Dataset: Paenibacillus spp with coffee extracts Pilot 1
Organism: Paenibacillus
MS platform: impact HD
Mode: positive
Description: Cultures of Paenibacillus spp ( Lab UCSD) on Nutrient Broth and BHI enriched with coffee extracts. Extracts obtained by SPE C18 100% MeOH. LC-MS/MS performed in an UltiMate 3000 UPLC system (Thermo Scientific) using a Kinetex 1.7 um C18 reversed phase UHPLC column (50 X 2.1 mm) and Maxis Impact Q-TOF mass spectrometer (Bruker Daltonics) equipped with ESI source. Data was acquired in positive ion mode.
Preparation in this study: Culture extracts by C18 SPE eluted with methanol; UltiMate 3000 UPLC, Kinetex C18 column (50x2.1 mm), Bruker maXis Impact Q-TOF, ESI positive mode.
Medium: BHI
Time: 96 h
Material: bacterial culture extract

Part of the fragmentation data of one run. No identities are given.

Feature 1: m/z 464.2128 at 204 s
Mass	I
464.2083	24
408.6675	8
408.1704	42
407.6667	100
358.1336	13
333.1403	7
316.9503	12
195.0662	7
136.0431	14
129.0704	7

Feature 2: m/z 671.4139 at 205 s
Mass	I
474.2735	30
473.2708	100
377.2167	8
376.2132	25
360.1812	9
279.1547	11
245.1091	21
217.1113	15
195.0884	6
120.0466	7

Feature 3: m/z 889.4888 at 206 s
Mass	I
889.4913	14
628.3518	11
627.3497	30
384.2222	23
383.2194	100
286.1598	9
263.1228	10
245.1100	11
229.1350	34
217.1122	13

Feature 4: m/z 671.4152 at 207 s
Mass	I
474.2729	30
473.2697	100
377.2174	8
376.2117	26
360.1807	10
279.1544	11
245.1093	17
217.1104	17
195.0878	7
126.0212	8

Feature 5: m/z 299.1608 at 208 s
Mass	I
299.1607	62
292.9716	6
253.1500	15
168.0724	8
167.0665	100
162.0858	16
151.0927	7
135.0732	19
116.9509	8
98.9369	16

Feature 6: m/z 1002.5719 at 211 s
Mass	I
1002.5701	25
790.4204	12
628.3550	16
627.3501	41
384.2258	15
383.2197	100
286.1611	13
229.1332	21
217.1121	11
213.1373	10

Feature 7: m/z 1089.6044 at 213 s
Mass	I
1089.6052	47
791.4266	17
790.4163	14
628.3575	30
627.3506	65
384.2225	21
383.2190	100
300.1787	19
233.1100	12
229.1336	23

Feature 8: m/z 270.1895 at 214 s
Mass	I
270.1887	100
227.0494	5
211.1232	14
155.0544	5
145.0212	5
128.0757	6
98.9363	18
98.0209	7

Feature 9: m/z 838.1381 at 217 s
Mass	I
653.3633	21
638.3528	14
584.3257	16
583.3228	34
455.2562	11
453.2385	17
342.1683	11
340.1519	13
246.0991	12
245.0942	100

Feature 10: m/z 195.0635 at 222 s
Mass	I
195.0628	22
154.0444	4
139.0376	6
138.0347	100
132.9253	4
123.0089	22
110.0352	28
109.0036	4
98.0218	5
83.0194	6

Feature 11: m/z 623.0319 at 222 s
Mass	I
623.0312	100
558.0152	31
540.0034	100
477.9843	37
475.9887	26
455.9818	19
415.9647	14
413.9688	16
393.9617	23
331.9408	12

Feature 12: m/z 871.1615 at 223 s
Mass	I
653.3639	26
635.3550	17
583.3248	34
473.2713	14
453.2434	13
345.1765	12
344.1685	100
340.1480	20
227.0813	24
199.0833	18
